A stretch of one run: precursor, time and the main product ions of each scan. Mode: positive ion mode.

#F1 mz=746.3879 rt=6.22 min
MINOR (<5%): m/z 113.0961, 283.1159, 318.1335, 746.3871
MODERATE (5-30%): m/z 95.0856, 174.0550, 264.1020, 268.1330, 282.1125, 287.1471, 301.1260
MAJOR (>30%): m/z 286.1438, 300.1229

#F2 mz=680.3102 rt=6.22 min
MINOR (<5%): m/z 95.0870, 175.1482, 462.1448, 638.2971
MODERATE (5-30%): m/z 147.1170, 187.1483, 189.1275, 270.0422, 288.0530, 329.1721, 336.0765, 341.0921, 364.0717, 391.0549, 392.1390, 406.0815, 413.1607, 421.1420, 438.1444, 440.1888, 442.2040, 447.1196, 448.1277, 453.1847, 463.1516, 466.1347, 483.2068, 485.2237, 512.2086, 610.2642, 637.2931, 662.3003
MAJOR (>30%): m/z 412.1570, 465.1318, 609.2612, 680.3051

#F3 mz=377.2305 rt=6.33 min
MINOR (<5%): m/z 57.0701, 69.0700, 81.0700, 83.0855, 85.0284, 95.0856, 105.0700, 107.0855, 109.1012, 119.0857, 121.1012, 133.1013, 137.0599, 145.1011, 147.1168, 157.1017, 159.1171, 187.1482, 189.1640, 195.0992, 201.1640, 263.1317, 281.1427, 282.1463, 313.1776, 316.1948, 316.2249, 318.2123, 353.2000, 354.2042, 359.2202
MODERATE (5-30%): m/z 335.1888, 336.1924
MAJOR (>30%): m/z 317.2082, 377.2294

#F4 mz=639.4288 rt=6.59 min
MINOR (<5%): m/z 313.1776, 330.1750, 451.2809, 469.2921
MODERATE (5-30%): m/z 316.1963, 329.1721, 331.1876, 333.2035, 347.1824, 348.2224, 621.3751, 622.3789
MAJOR (>30%): m/z 315.1929, 347.2191

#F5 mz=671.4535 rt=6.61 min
MINOR (<5%): m/z 81.0700, 95.0856, 107.0856, 109.0649, 145.1014, 159.1168, 293.2111, 315.1933, 331.1887, 361.1996, 363.2141, 469.2921, 489.2460, 638.3742, 640.3876, 654.4104
MODERATE (5-30%): m/z 137.0599, 329.1726, 347.1302, 348.2226, 621.3743, 639.3844, 653.4043
MAJOR (>30%): m/z 347.2192

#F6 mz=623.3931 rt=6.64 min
MINOR (<5%): m/z 60.0446, 81.0699, 95.0855, 109.0647, 137.0598, 150.0656, 293.2108, 313.1768, 316.1962, 329.1723, 330.1776, 341.2085, 349.1680, 372.1830, 605.3786
MODERATE (5-30%): m/z 315.1929, 332.1923
MAJOR (>30%): m/z 331.1894, 623.3907

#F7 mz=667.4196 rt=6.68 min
MINOR (<5%): m/z 137.0598, 293.2109
MODERATE (5-30%): m/z 316.1963, 376.2172
MAJOR (>30%): m/z 315.1929, 375.2139

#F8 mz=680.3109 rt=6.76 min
MINOR (<5%): m/z 137.0597, 294.2148, 392.1392, 406.0811
MODERATE (5-30%): m/z 147.1169, 175.1482, 187.1482, 189.1275, 270.0424, 288.0529, 293.2110, 336.0763, 341.0919, 364.0717, 391.0548, 413.1603, 421.1416, 438.1444, 440.1886, 442.2038, 447.1184, 448.1282, 453.1838, 463.1509, 466.1346, 483.2063, 485.2231, 512.2082, 610.2643, 637.2927, 638.2971, 662.2997
MAJOR (>30%): m/z 412.1569, 465.1318, 609.2612, 680.3096

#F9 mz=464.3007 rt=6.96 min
MINOR (<5%): m/z 146.0601, 185.1173, 315.1932
MODERATE (5-30%): m/z 245.1731, 263.1836
MAJOR (>30%): m/z 244.1696, 262.1802

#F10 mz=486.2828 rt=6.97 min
MINOR (<5%): m/z 325.1884, 331.2239, 350.2390, 468.2725
MODERATE (5-30%): m/z 207.0992, 225.1098, 285.1654, 349.2348
MAJOR (>30%): m/z 284.1621, 486.2825

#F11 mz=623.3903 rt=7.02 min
MINOR (<5%): m/z 81.0699, 95.0856, 135.0416, 137.0597, 150.0653, 231.0988, 244.1076, 245.1143, 293.2111, 314.1806, 316.1962, 317.2004, 329.1718, 330.1754, 332.1906, 341.2088, 452.2871, 453.2961, 606.3856
MODERATE (5-30%): m/z 313.1772, 315.1928, 331.1877, 605.3811
MAJOR (>30%): m/z 623.3904

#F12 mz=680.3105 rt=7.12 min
MINOR (<5%): m/z 89.0597, 100.1121, 152.1070, 392.1398, 406.0807
MODERATE (5-30%): m/z 147.1168, 175.1481, 187.1482, 189.1274, 270.0423, 288.0529, 336.0766, 341.0913, 364.0715, 391.0548, 413.1606, 421.1419, 438.1446, 440.1891, 442.2039, 447.1198, 448.1281, 453.1847, 463.1514, 466.1346, 483.2062, 485.2233, 512.2089, 610.2642, 637.2930, 638.2974, 662.2996
MAJOR (>30%): m/z 412.1566, 465.1317, 609.2612, 680.3093

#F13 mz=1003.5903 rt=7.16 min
MINOR (<5%): m/z 147.1168, 175.1481, 189.1275, 288.0528, 336.0765, 341.0918, 391.0538, 392.0649, 392.1394, 406.0815, 413.1604, 453.1842, 512.2093, 591.2531, 607.2503, 619.2836
MODERATE (5-30%): m/z 364.0711, 412.1566, 421.1416, 438.1439, 440.1887, 442.2033, 447.1185, 448.1273, 463.1504, 466.1347, 483.2060, 485.2222, 610.2639, 637.2925, 638.2966, 662.3000, 681.3132
MAJOR (>30%): m/z 465.1315, 609.2610, 680.3102

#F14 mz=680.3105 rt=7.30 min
MINOR (<5%): m/z 100.1122, 152.1070, 175.1483, 392.1397, 394.1465
MODERATE (5-30%): m/z 147.1169, 187.1483, 189.1277, 270.0422, 288.0528, 336.0766, 341.0920, 364.0718, 391.0550, 406.0815, 413.1610, 421.1418, 438.1444, 440.1893, 442.2046, 447.1190, 448.1281, 453.1841, 463.1517, 466.1348, 483.2076, 485.2231, 512.2099, 610.2647, 637.2933, 638.2973, 662.3006
MAJOR (>30%): m/z 412.1570, 465.1320, 609.2617, 680.3111

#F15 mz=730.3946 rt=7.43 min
MINOR (<5%): m/z 113.0960, 137.0599, 283.1159, 318.1332, 481.2583, 560.2993, 600.2941, 730.3889
MODERATE (5-30%): m/z 95.0855, 174.0550, 264.1019, 268.1331, 282.1125, 287.1456, 301.1261
MAJOR (>30%): m/z 286.1437, 300.1228

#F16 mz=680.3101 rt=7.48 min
MINOR (<5%): m/z 152.1070, 175.1481, 394.1457, 453.1842, 462.1432
MODERATE (5-30%): m/z 147.1167, 187.1483, 189.1273, 270.0421, 288.0527, 336.0764, 341.0918, 364.0713, 391.0549, 392.1393, 406.0806, 413.1606, 421.1414, 438.1438, 440.1884, 442.2035, 447.1190, 448.1274, 463.1508, 466.1341, 483.2059, 485.2225, 512.2088, 610.2635, 637.2921, 638.2950, 662.3000
MAJOR (>30%): m/z 412.1565, 465.1314, 609.2607, 680.3103

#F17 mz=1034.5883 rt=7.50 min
MINOR (<5%): m/z 147.1168, 175.1480, 187.1481, 189.1274, 270.0421, 336.0766, 341.0914, 391.0533, 392.0650, 392.1390, 406.0809, 413.1613, 453.1840, 463.1500, 512.2089, 608.2624, 647.2764
MODERATE (5-30%): m/z 364.0712, 412.1566, 421.1419, 438.1440, 440.1884, 442.2035, 447.1178, 448.1281, 466.1343, 483.2062, 485.2231, 610.2640, 637.2924, 638.2953, 662.3001, 681.3129
MAJOR (>30%): m/z 465.1314, 609.2609, 680.3101

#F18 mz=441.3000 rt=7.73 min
MODERATE (5-30%): m/z 55.0546, 57.0702, 67.0543, 71.0856, 81.0699, 85.0648, 93.0700, 97.0648, 107.0855, 109.1012, 111.0805, 113.0598, 119.0855, 121.1012, 123.1168, 125.1326, 133.1012, 135.1169, 137.1326, 145.1012, 147.1169, 161.0961, 173.0961, 179.1068, 201.1638, 203.1069, 299.1646, 340.3206, 395.2943, 405.2793
MAJOR (>30%): m/z 69.0700, 83.0855, 95.0856, 189.0911, 423.2882, 441.2937

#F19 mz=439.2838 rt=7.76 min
MODERATE (5-30%): m/z 55.0546, 57.0702, 71.0857, 81.0699, 93.0699, 95.0856, 99.0441, 107.0856, 109.0649, 109.1013, 119.0856, 121.1012, 123.1169, 125.0598, 125.1325, 161.1325, 163.1482, 173.0962, 179.1431, 189.0910, 241.1222, 243.1381, 255.1371, 259.1329, 297.1487, 351.1956, 379.2629, 393.2789, 397.2733, 403.2636, 422.2786
MAJOR (>30%): m/z 69.0700, 83.0855, 97.0649, 421.2729, 439.2813

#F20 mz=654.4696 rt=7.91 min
MINOR (<5%): m/z 81.0699, 93.0701, 95.0856, 109.0648, 109.1013, 137.0597, 165.1274, 293.2115, 301.1413, 306.2787, 315.1942, 332.1913, 333.2027, 345.2040, 347.2192, 350.2018, 363.2147, 605.3815, 622.3763, 637.4078
MODERATE (5-30%): m/z 623.3910
MAJOR (>30%): m/z 331.1879, 349.1983, 654.4724

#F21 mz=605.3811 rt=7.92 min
MINOR (<5%): m/z 67.0544, 69.0700, 81.0699, 83.0855, 93.0699, 95.0855, 109.0648, 138.0631, 165.1275, 275.2007, 277.2166, 295.2254, 314.1814, 416.3243, 586.4185, 587.4300
MODERATE (5-30%): m/z 137.0598, 293.2111, 294.2144, 313.1773, 316.1963
MAJOR (>30%): m/z 315.1928, 605.3809

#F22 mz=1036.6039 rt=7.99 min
MINOR (<5%): m/z 147.1171, 187.1485, 189.1276, 336.0768, 341.0920, 392.1381, 406.0810, 413.1593, 447.1179, 453.1848, 462.1463, 484.2116, 485.2230, 512.2098, 606.2383, 608.2597, 647.2783
MODERATE (5-30%): m/z 184.0735, 364.0718, 412.1567, 421.1416, 438.1440, 440.1888, 442.2038, 448.1284, 463.1503, 466.1350, 483.2057, 610.2642, 637.2926, 638.2958, 662.3010, 681.3138
MAJOR (>30%): m/z 465.1318, 609.2613, 680.3105

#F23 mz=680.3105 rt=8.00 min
MINOR (<5%): m/z 100.1122, 152.1069, 394.1465, 453.1851
MODERATE (5-30%): m/z 147.1169, 175.1482, 187.1482, 189.1276, 270.0424, 288.0530, 336.0766, 341.0921, 364.0716, 391.0546, 392.1387, 406.0818, 413.1613, 421.1420, 438.1443, 440.1892, 442.2042, 447.1196, 448.1278, 463.1510, 466.1348, 483.2065, 485.2234, 512.2095, 610.2647, 637.2931, 638.2957, 662.3016
MAJOR (>30%): m/z 412.1570, 465.1320, 609.2615, 680.3113

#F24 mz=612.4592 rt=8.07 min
MINOR (<5%): m/z 81.0699, 102.0914, 123.1169
MODERATE (5-30%): m/z 307.2824, 311.2943, 368.3521
MAJOR (>30%): m/z 306.2791

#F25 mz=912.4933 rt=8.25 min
MODERATE (5-30%): m/z 254.0473, 270.0424, 288.0530, 408.1255, 410.1410, 412.2811, 413.1606, 426.1345, 428.1514, 440.1883, 442.2034, 465.1318, 466.2035, 482.1993, 483.2075, 485.2197, 503.2284, 525.2414, 596.2531, 607.2456, 609.2987, 679.3013, 697.3134, 769.3862, 823.4316, 842.4462, 869.4749, 870.4778, 894.4824
MAJOR (>30%): m/z 412.1568, 430.1674, 484.2143, 501.2177, 502.2247, 841.4428, 912.4924

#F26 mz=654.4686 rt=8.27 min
MINOR (<5%): m/z 74.0592, 81.0690, 95.0855, 109.0647, 137.0598, 284.2667, 293.2116, 304.2633, 313.1773, 316.1977, 329.1727, 330.1753, 332.1910, 334.2066, 337.0235, 342.2403, 343.2440, 347.2196, 348.2232, 350.2016, 361.1984, 363.2139, 453.2974, 525.1827, 581.2419, 605.3825, 636.3843, 637.3080, 637.4127
MODERATE (5-30%): m/z 283.2630, 315.1926, 331.1878, 333.2034, 623.3906
MAJOR (>30%): m/z 349.1982, 654.4742

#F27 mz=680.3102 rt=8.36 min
MINOR (<5%): m/z 152.1070, 392.0647, 392.1397, 394.1453, 453.1846
MODERATE (5-30%): m/z 147.1169, 175.1481, 187.1483, 189.1276, 270.0423, 288.0528, 336.0767, 341.0920, 364.0715, 391.0581, 406.0814, 413.1609, 421.1418, 438.1443, 440.1894, 442.2040, 447.1187, 448.1277, 463.1505, 466.1343, 483.2063, 485.2229, 512.2097, 610.2644, 637.2926, 638.2965, 662.3014
MAJOR (>30%): m/z 412.1567, 465.1317, 609.2612, 680.3105

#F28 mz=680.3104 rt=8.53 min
MINOR (<5%): m/z 152.1070, 175.1480, 392.1389, 394.1463, 453.1845
MODERATE (5-30%): m/z 147.1169, 187.1481, 189.1275, 270.0424, 288.0527, 336.0764, 337.2736, 341.0916, 364.0714, 391.0545, 406.0806, 413.1601, 421.1420, 438.1442, 440.1883, 442.2042, 447.1198, 448.1274, 463.1507, 466.1342, 483.2061, 485.2232, 512.2083, 610.2642, 637.2928, 638.2968, 662.2999
MAJOR (>30%): m/z 412.1567, 465.1316, 609.2611, 680.3104

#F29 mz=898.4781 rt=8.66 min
MODERATE (5-30%): m/z 270.0424, 396.1251, 399.1461, 410.1421, 412.2817, 413.1629, 416.1525, 430.1712, 440.1893, 451.1158, 465.1319, 469.1905, 471.2045, 483.2084, 485.2205, 511.2256, 525.2412, 593.2298, 595.2861, 665.2884, 755.3708, 856.4623, 880.4641
MAJOR (>30%): m/z 398.1414, 412.1584, 470.1988, 484.2145, 487.2020, 488.2091, 501.2185, 502.2250, 683.2980, 827.4291, 828.4322, 855.4595, 898.4706

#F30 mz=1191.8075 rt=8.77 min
MINOR (<5%): m/z 316.1962
MODERATE (5-30%): m/z 315.1929, 609.4028
MAJOR (>30%): m/z 607.3969, 608.4001

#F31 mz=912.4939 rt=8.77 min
MODERATE (5-30%): m/z 254.0476, 270.0423, 288.0527, 408.1256, 410.1411, 412.2819, 413.1609, 428.1512, 430.1676, 440.1887, 442.2036, 453.1841, 465.1317, 466.2032, 482.1989, 483.2068, 485.2197, 503.2289, 525.2411, 596.2544, 607.2454, 609.2993, 679.3026, 697.3135, 769.3855, 823.4346, 842.4464, 869.4751, 870.4792, 894.4818
MAJOR (>30%): m/z 412.1571, 484.2143, 501.2174, 502.2248, 841.4429, 912.4933

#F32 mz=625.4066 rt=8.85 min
MINOR (<5%): m/z 316.1961, 331.1880, 335.2579, 437.3023, 607.3966
MODERATE (5-30%): m/z 334.2067
MAJOR (>30%): m/z 315.1928, 333.2033, 625.4061

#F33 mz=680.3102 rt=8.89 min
MINOR (<5%): m/z 152.1070, 175.1482, 392.1374, 394.1460, 453.1845, 462.1432
MODERATE (5-30%): m/z 147.1169, 187.1483, 189.1275, 270.0424, 288.0528, 336.0763, 341.0919, 364.0717, 391.0547, 406.0815, 413.1609, 421.1420, 438.1444, 440.1890, 442.2041, 447.1195, 448.1271, 463.1511, 466.1347, 483.2058, 485.2231, 512.2092, 610.2643, 637.2927, 638.2963, 662.3004
MAJOR (>30%): m/z 412.1567, 465.1317, 609.2612, 680.3105

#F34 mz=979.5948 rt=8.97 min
MINOR (<5%): m/z 203.0527, 259.0785, 306.2788, 347.0948, 365.1049, 421.1314, 538.3071, 818.5448
MODERATE (5-30%): m/z 537.3033, 700.3580, 817.5423
MAJOR (>30%): m/z 699.3545, 979.5945

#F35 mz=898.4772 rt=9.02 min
MODERATE (5-30%): m/z 270.0422, 394.1063, 396.1254, 399.1462, 410.1425, 412.2817, 413.1638, 416.1519, 430.1713, 440.1892, 451.1159, 469.1910, 471.2058, 483.2086, 485.2207, 511.2259, 525.2418, 593.2305, 595.2840, 665.2870, 755.3700, 809.4180, 856.4614
MAJOR (>30%): m/z 398.1413, 412.1582, 470.1985, 484.2146, 487.2015, 488.2091, 501.2184, 502.2250, 683.2976, 827.4284, 828.4322, 855.4600, 898.4719

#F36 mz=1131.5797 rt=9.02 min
MODERATE (5-30%): m/z 236.0892, 408.1254, 410.1407, 412.2820, 413.1603, 428.1517, 430.1674, 440.1882, 442.2035, 453.1835, 465.1317, 483.2065, 485.2196, 501.2175, 503.2296, 525.2410, 607.2452, 609.2613, 679.3031, 680.3098, 697.3130, 703.2992, 769.3854, 770.3884, 823.4317, 842.4451, 869.4755, 894.4818, 934.4760
MAJOR (>30%): m/z 412.1569, 484.2142, 502.2247, 841.4428, 912.4934, 913.4966, 1131.5797

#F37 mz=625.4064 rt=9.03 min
MINOR (<5%): m/z 316.1966, 607.3967
MODERATE (5-30%): m/z 315.1928, 334.2068
MAJOR (>30%): m/z 333.2033, 625.4064

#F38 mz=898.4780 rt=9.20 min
MODERATE (5-30%): m/z 270.0424, 394.1066, 396.1254, 398.2676, 399.1458, 410.1421, 413.1620, 430.1717, 440.1893, 451.1157, 465.1305, 469.1909, 471.2046, 483.2091, 485.2209, 511.2257, 525.2412, 593.2294, 595.2854, 665.2886, 683.2977, 755.3699, 809.4161
MAJOR (>30%): m/z 398.1412, 412.1579, 416.1523, 470.1987, 484.2146, 487.2021, 488.2092, 501.2181, 502.2249, 827.4288, 828.4312, 855.4590, 898.4754

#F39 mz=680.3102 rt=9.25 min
MINOR (<5%): m/z 100.1122, 392.1391, 394.1461, 406.0812, 453.1841, 462.1453
MODERATE (5-30%): m/z 147.1168, 175.1482, 187.1481, 189.1275, 270.0424, 288.0528, 336.0764, 341.0916, 364.0714, 391.0549, 413.1609, 421.1423, 438.1442, 440.1891, 442.2043, 447.1195, 448.1277, 463.1515, 466.1345, 483.2063, 485.2226, 512.2089, 610.2641, 638.2963, 662.3004
MAJOR (>30%): m/z 412.1568, 465.1317, 609.2612, 637.2926, 680.3105

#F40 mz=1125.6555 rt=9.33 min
MINOR (<5%): m/z 81.0688, 85.0273, 91.0378, 95.0843, 97.0272, 127.0374, 337.2731, 365.1051, 405.1363, 522.3117, 525.1420, 527.1577, 568.1930, 683.3594, 801.5475, 963.5953
MODERATE (5-30%): m/z 347.0946, 509.1477, 521.3085, 567.1887, 846.4154
MAJOR (>30%): m/z 845.4116, 1125.6543

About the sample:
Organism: Alternaria
Mass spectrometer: Q Exactive
Preparation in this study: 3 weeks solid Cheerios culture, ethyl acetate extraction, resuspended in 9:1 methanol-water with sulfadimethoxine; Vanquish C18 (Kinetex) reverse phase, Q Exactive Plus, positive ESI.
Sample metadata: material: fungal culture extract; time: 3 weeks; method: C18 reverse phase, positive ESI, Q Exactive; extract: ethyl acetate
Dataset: Chemical and Genetic Fungal Diversity
MassIVE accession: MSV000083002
